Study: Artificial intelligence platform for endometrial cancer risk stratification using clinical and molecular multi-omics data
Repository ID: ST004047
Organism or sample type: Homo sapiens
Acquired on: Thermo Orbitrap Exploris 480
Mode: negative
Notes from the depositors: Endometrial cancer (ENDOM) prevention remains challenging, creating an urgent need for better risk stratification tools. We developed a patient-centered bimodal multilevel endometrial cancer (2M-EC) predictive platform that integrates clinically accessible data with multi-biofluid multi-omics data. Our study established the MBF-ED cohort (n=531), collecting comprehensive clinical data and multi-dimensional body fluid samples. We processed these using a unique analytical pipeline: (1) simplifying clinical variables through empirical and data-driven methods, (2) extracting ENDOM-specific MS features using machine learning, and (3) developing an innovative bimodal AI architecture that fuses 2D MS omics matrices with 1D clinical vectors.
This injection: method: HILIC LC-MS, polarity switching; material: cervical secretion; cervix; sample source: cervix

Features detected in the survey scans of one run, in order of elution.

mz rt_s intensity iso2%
75.009 557 1.4e6 -
119.017 557 3.9e5 -
227.102 557 2.0e5 -
130.087 557 1.9e5 -
80.917 558 6.6e5 -
96.970 560 1.0e6 -
115.040 564 2.4e5 -
73.030 565 6.0e5 -
80.917 566 9.3e5 -
75.009 568 1.5e6 -
882.869 570 1.9e6 -
855.850 570 9.3e5 34
819.874 570 8.6e5 -
879.895 570 1.9e5 -
901.799 570 1.7e5 -
899.800 570 1.6e5 -
96.970 573 9.4e5 -
119.017 573 4.5e5 -
175.072 573 1.7e5 -
80.917 573 9.6e5 -
124.007 573 3.9e5 -
152.002 573 2.2e5 -
75.009 577 1.5e6 -
212.093 578 3.3e5 -
103.040 579 2.9e6 -
117.056 579 2.2e5 -
191.020 581 1.1e6 -
195.051 581 9.3e5 -
211.109 581 3.8e5 -
310.174 581 3.1e5 -
217.098 581 2.6e5 -
111.009 581 2.2e5 -
168.981 581 2.0e5 -
166.984 581 2.5e6 -
244.961 581 4.8e5 -
167.983 582 2.7e5 -
133.014 583 9.1e5 -
165.041 583 2.1e5 -
309.171 584 1.5e6 -
236.106 584 5.5e5 -
119.017 585 4.6e5 -
237.125 585 2.2e5 -
196.904 585 4.1e5 -
221.155 585 4.0e5 -
282.146 585 2.0e5 -
148.973 586 1.5e5 -
224.166 586 1.5e5 -
75.009 587 1.4e6 -
284.920 589 3.3e5 -
78.919 590 1.1e6 -
192.912 590 4.1e5 -
227.005 590 2.7e5 -
195.906 591 1.2e6 -
313.931 591 1.6e5 -
80.917 591 1.2e6 -
272.883 592 1.4e6 -
226.951 592 2.3e5 -
234.922 592 1.6e5 -
274.880 592 1.4e5 -
236.953 593 8.3e5 -
273.883 593 2.9e5 -
314.930 593 2.3e5 -
76.970 593 1.7e5 -
350.861 593 2.0e5 -
124.040 595 4.6e5 -
88.040 595 4.1e5 -
197.054 595 2.0e5 -
285.990 596 4.9e5 -
304.928 596 2.2e5 -
154.947 597 2.5e6 -
292.892 597 3.5e5 -
632.173 597 3.0e5 -
173.958 597 5.6e5 -
174.955 597 3.9e5 -
156.944 597 2.0e5 -
268.998 597 1.5e5 -
674.184 598 2.9e5 -
155.947 598 2.8e5 -
167.119 598 2.1e5 -
196.994 599 2.0e6 8
232.925 599 1.6e6 -
80.917 599 1.1e6 -
74.025 599 7.6e5 -
95.952 599 3.2e5 -
233.924 599 2.7e5 -
197.993 599 2.1e5 -
256.961 599 4.5e5 -
221.031 601 4.2e5 -
124.007 601 2.3e5 -
178.984 602 5.7e5 -
208.935 602 2.9e5 -
112.955 603 1.9e5 -
95.952 604 3.3e5 -
75.009 605 8.5e5 -
75.009 608 8.5e5 -
101.061 614 4.6e5 -
410.988 615 1.6e5 -
344.959 623 1.8e5 -
328.985 624 2.5e5 -
76.970 628 2.8e5 -
75.009 634 5.5e5 -
94.981 638 1.2e6 -
134.895 643 4.4e5 -
76.970 646 2.0e6 -
262.955 649 4.0e5 -
286.974 649 1.6e5 -
162.894 649 1.5e5 -
246.981 650 4.9e5 -
220.945 650 4.8e5 -
204.971 651 7.0e5 -
286.917 653 3.7e5 -
270.943 653 2.9e5 -
302.948 653 1.6e5 -
78.959 655 2.3e5 -
188.966 655 2.1e5 -
100.934 656 2.1e6 -
125.929 656 1.1e6 -
80.917 657 1.2e6 -
285.990 657 4.5e5 -
96.970 657 2.1e5 -
344.998 659 1.5e5 -
124.007 659 1.9e5 -
115.921 662 1.4e6 -
342.883 662 1.4e5 -
125.929 663 1.2e6 -
94.977 663 1.7e5 -
350.870 665 1.4e5 -
302.891 666 2.4e5 -
73.030 667 9.4e5 -
326.909 668 2.2e5 -
141.017 669 2.4e6 -
125.929 669 1.2e6 -
115.921 670 1.7e6 4
162.960 670 4.1e5 -
310.878 671 2.1e5 -
95.980 674 1.4e6 -
94.984 674 1.8e5 -
80.917 674 1.3e6 -
101.061 680 7.8e5 -
94.977 681 1.6e5 -
125.929 683 1.4e6 -
121.030 683 5.8e5 -
87.009 684 5.5e5 -
101.061 685 7.5e5 -
125.929 686 1.5e6 -
118.927 687 6.3e5 -
100.934 687 3.0e6 -
116.931 689 4.3e5 -
116.922 690 2.8e5 -
101.061 693 8.8e5 -
125.929 695 1.7e6 -
94.985 695 1.7e5 -
115.921 696 2.1e6 -
80.917 696 1.4e6 -
75.009 698 1.3e6 -
116.934 698 1.7e5 -
118.927 700 6.0e5 -
94.976 700 1.5e5 -
87.009 702 5.8e5 -
116.931 704 3.4e5 -
118.927 707 6.0e5 -
94.984 708 1.6e5 -
75.009 713 1.4e6 -
118.927 716 5.6e5 -
75.009 717 1.4e6 -
85.004 717 8.1e5 -
